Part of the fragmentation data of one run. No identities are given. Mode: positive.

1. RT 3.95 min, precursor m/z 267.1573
105.0699 10
107.0834 12
111.0828 12
123.0745 10
129.0557 10
133.0975 13
161.1001 9
167.1044 12
218.1031 11
233.1571 13
246.1127 10
249.1454 20
258.1440 9
267.1579 100

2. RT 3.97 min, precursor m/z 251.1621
93.0729 6
126.1009 6
133.1035 8
137.0968 7
144.1159 6
152.0562 7
154.0907 6
174.0987 6
191.1633 6
221.0900 6
222.2264 6
232.1190 6
233.1123 7
251.1610 100

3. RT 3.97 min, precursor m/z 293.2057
85.0269 55
99.0821 73
107.0461 44
145.0504 70
156.1108 42
157.0870 52
163.0627 55
171.1163 60
175.1478 47
209.1160 55
219.1711 57
257.1548 51
259.1702 43
275.1982 100

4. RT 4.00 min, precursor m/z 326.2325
99.0416 42
123.0777 61
137.0958 41
209.1202 43
249.1821 46
251.1982 66
273.1821 43
291.1565 61
291.1936 40
293.2125 42
307.1871 39
309.2002 45
310.2379 52
326.2306 100

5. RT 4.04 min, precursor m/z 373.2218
99.0424 100
143.1034 42
149.0587 91
153.0891 59
164.1419 41
167.1058 50
171.1012 61
231.1478 44
267.1185 43
295.1912 46
307.2309 44
329.6568 49
353.2386 44
373.2249 71

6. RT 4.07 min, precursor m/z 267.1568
76.0381 16
97.0641 15
105.0321 17
109.0598 25
111.0806 17
113.0630 16
121.0985 17
139.1167 15
161.0898 15
221.0159 14
247.1021 14
249.1531 17
250.1927 16
267.1559 100

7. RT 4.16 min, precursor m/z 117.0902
99.0397 58
100.0751 46
117.0893 100

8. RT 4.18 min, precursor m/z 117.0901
116.0714 89
116.1357 39
117.0651 56
117.0888 100

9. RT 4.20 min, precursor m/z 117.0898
80.0149 100
106.8846 10

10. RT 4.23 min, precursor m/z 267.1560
87.0395 15
135.0791 21
153.0878 17
167.1092 16
189.1236 21
225.1008 15
228.1411 18
231.1353 20
233.1597 17
249.1461 29
251.1639 19
251.2004 20
253.0185 15
267.1548 100

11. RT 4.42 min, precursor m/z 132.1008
86.0947 100
87.0975 15
88.0582 4
111.0136 12
113.9673 6
115.0693 13
132.1022 85

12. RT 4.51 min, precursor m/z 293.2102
105.0681 56
123.0406 51
135.0822 35
137.0919 39
150.1286 43
153.0859 45
199.1450 35
241.1881 35
275.1651 40
276.1920 32
277.1388 38
277.1821 63
277.2143 60
293.2138 100

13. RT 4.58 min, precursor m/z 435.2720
227.1268 6
231.1535 4
246.1411 4
319.1982 4
333.2000 4
337.2368 3
375.2047 4
397.2292 4
399.2401 5
413.4389 3
415.2304 7
416.2347 4
433.2536 20
435.2700 100

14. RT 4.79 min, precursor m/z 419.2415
125.0964 17
172.0719 11
195.1332 11
203.1273 11
212.1323 11
227.1268 15
232.2008 11
273.1628 11
382.2252 11
399.2389 27
400.2397 23
417.2249 12
417.2661 36
419.2407 100

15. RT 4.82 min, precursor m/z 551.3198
143.1058 28
151.0730 21
184.0697 19
261.1153 18
309.1678 21
335.1836 45
349.1950 24
353.1901 18
375.2163 20
377.1900 22
531.3025 19
549.3055 86
549.3784 92
551.3205 100

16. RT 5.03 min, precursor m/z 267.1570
109.1243 24
119.0844 23
130.0423 31
143.1416 22
189.1569 27
191.1469 25
206.1273 22
223.1306 41
243.1003 24
245.1191 32
249.1481 38
249.1848 43
251.1327 27
267.1572 100

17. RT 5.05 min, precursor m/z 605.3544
171.0999 30
227.1301 35
245.1398 45
261.1098 35
267.1569 38
291.1855 26
365.1377 76
445.2428 30
447.2590 37
569.2935 47
573.3449 28
587.3157 35
602.3441 29
603.3848 100

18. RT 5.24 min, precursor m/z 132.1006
86.0950 46
105.0594 10
113.9631 8
114.0544 10
132.1004 100

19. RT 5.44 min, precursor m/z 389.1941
95.0492 8
123.0747 8
123.1166 8
134.1041 8
149.0575 14
155.1093 8
209.1150 9
211.1359 9
225.0777 8
243.1299 8
369.2350 9
386.4240 9
387.2550 9
389.1951 100

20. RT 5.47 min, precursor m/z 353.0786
95.0839 23
103.0722 24
119.0676 21
147.1140 24
155.1066 30
165.1265 21
169.1199 23
189.0830 23
291.2361 22
295.2289 22
333.2071 27
335.1936 21
338.2684 22
353.0800 100

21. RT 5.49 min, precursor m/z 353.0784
105.0301 20
138.1369 20
141.0872 20
159.1205 20
173.1296 21
179.1019 20
209.1514 20
302.1754 19
333.2397 20
337.2379 18
351.1223 22
351.2166 52
351.2478 20
353.0792 100

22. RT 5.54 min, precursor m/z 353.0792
76.0364 20
127.1130 16
129.0670 17
159.0754 16
161.1329 18
163.1198 15
175.1394 20
207.1359 16
213.1584 18
267.0504 19
333.2070 17
336.2458 23
351.2143 32
353.0777 100

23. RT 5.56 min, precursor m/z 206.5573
84.0442 33
90.0204 27
90.1090 27
105.0318 100
119.0915 34
151.1097 39
157.8344 33
165.9937 30
179.0046 29
187.1174 43
195.0481 57
195.1388 36
197.0121 34
204.0564 36

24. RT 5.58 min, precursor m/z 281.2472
93.0692 65
95.0852 84
108.0885 54
133.0632 59
139.1449 54
141.0891 73
142.0923 57
149.1311 55
159.1207 53
177.1653 57
202.1710 100
219.1849 57
245.2209 58
281.2499 77

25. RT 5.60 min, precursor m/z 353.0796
109.0662 25
115.0716 29
124.1200 26
151.1098 25
165.0935 27
189.0695 28
195.1445 25
197.1239 31
239.1618 26
268.0652 26
337.1889 27
351.2129 64
351.2458 53
353.0792 100

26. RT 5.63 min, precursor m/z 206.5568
85.0623 24
105.0334 100
107.0575 34
146.0529 23
160.9942 70
178.9990 65
189.1130 24
190.1258 31
194.1182 38
195.0138 27
195.0582 35
197.0107 56
198.0149 31
203.0366 38

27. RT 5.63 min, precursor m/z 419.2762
133.1044 6
149.0579 15
156.0686 6
157.1283 6
197.0036 7
215.0171 8
263.0826 6
263.2394 7
298.1667 7
383.2531 8
385.2754 6
402.2603 6
417.2622 11
419.2768 100

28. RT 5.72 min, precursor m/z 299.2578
97.1026 56
107.0842 66
115.0756 41
123.0788 45
140.1157 48
145.1038 46
147.1146 44
187.1443 48
228.2073 44
263.2367 66
281.2110 58
281.2506 44
282.2753 41
299.2610 100

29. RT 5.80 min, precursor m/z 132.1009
86.0950 86
113.9607 16
116.0587 10
127.0648 18
132.1013 100

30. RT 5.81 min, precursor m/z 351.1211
101.0599 4
146.0577 5
151.0755 4
151.0964 5
161.1001 4
206.0873 4
212.1525 4
223.1371 4
239.1984 5
312.1635 4
335.2834 10
349.1839 5
349.2956 5
351.1220 100

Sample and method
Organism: Homo sapiens
MS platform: maXis
Preparation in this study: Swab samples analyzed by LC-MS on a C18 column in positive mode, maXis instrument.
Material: skin swab, ear
Method: C18 column, positive mode, maXis
Dataset: Surferbiome London
